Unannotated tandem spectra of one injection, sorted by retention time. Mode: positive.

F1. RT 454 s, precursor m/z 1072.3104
top, 50-100%:
1072.309
high, 15-50%:
355.071
mid, 4-15%:
1037.294; 1037.255; 445.121; 429.092; 371.100; 341.016
low, 0-4%:
593.177; 577.127; 519.132; 503.114; 503.090; 415.026; 297.085; 295.099; 281.051; 266.999; 223.060; 221.083; 147.069

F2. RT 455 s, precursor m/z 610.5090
top, 50-100%:
575.504
high, 15-50%:
337.276; 313.276
mid, 4-15%:
339.291

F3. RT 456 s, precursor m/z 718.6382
top, 50-100%:
718.636
high, 15-50%:
658.480; 603.537; 100.114
mid, 4-15%:
577.519; 327.289; 320.202; 319.197
low, 0-4%:
701.493; 657.504; 577.541; 466.324; 392.291; 375.221; 341.304; 322.217; 321.216; 321.201; 83.091

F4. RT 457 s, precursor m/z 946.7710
top, 50-100%:
946.763
high, 15-50%:
893.716; 877.727
mid, 4-15%:
911.730; 875.711; 811.641; 793.636; 611.468; 599.503; 529.390; 493.389; 489.359
low, 0-4%:
929.744; 895.721; 858.636; 779.623; 771.616; 753.606; 631.482; 629.480; 627.464; 617.514; 615.495; 601.516; 595.470; 589.481; 533.421; 261.221

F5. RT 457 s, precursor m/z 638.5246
top, 50-100%:
603.526
high, 15-50%:
621.538; 340.294; 339.286; 338.278
mid, 4-15%:
602.522; 341.297; 337.275

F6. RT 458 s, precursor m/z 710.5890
top, 50-100%:
710.591
high, 15-50%:
549.491; 465.361; 439.342; 437.329
mid, 4-15%:
665.451; 577.514; 411.319
low, 0-4%:
693.608; 675.579; 675.529; 669.242; 641.514; 575.506; 523.471; 521.476; 425.329; 411.301

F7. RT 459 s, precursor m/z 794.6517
top, 50-100%:
759.620; 577.523; 521.382; 521.350; 497.349; 495.364
high, 15-50%:
777.614; 776.648; 743.613; 601.528; 601.507; 589.485; 575.505; 549.482; 549.410; 523.391; 503.378; 497.385; 477.361; 465.397; 339.293; 337.275; 313.274
mid, 4-15%:
605.558; 605.531; 531.394; 277.216; 132.140

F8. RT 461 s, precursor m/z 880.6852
top, 50-100%:
880.689
mid, 4-15%:
827.709; 521.460
low, 0-4%:
862.733; 845.732; 845.708; 845.684; 845.652; 844.677; 785.649; 759.615; 603.540; 602.535; 583.424; 576.504; 571.460; 562.432; 535.379; 533.408; 522.388; 521.369; 519.419; 503.373; 493.396; 491.381; 465.362; 463.346; 439.332

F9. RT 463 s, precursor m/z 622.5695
top, 50-100%:
605.545; 587.521
high, 15-50%:
605.497; 604.549; 604.526; 604.514; 587.491; 527.216; 325.277; 313.272; 274.939
mid, 4-15%:
605.627; 339.274; 215.134; 165.162; 88.111; 59.067

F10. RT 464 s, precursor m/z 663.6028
top, 50-100%:
646.550; 628.539
high, 15-50%:
364.294; 363.290; 340.295; 339.291
mid, 4-15%:
366.308; 365.306; 338.276; 337.273; 290.257; 289.253

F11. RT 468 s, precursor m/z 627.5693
top, 50-100%:
550.491; 522.461; 354.272
high, 15-50%:
410.337; 409.333; 382.304; 381.300; 356.288; 355.285; 353.270; 328.256; 327.254
mid, 4-15%:
592.526; 549.486; 521.458; 384.320; 383.318; 311.240

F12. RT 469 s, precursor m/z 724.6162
top, 50-100%:
724.609
high, 15-50%:
549.491; 451.342
mid, 4-15%:
577.520; 575.499; 563.515; 479.372; 465.361; 453.360; 425.324
low, 0-4%:
707.579; 689.582; 605.507; 603.518; 563.470; 521.458; 521.446; 519.451; 493.424; 479.391; 450.328; 439.347; 437.315; 364.252; 361.268; 339.283; 313.273

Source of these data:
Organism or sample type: Homo sapiens
Material: white adipose tissue
Method: positive ion mode
Treatment: vehicle control (untreated)
Dataset: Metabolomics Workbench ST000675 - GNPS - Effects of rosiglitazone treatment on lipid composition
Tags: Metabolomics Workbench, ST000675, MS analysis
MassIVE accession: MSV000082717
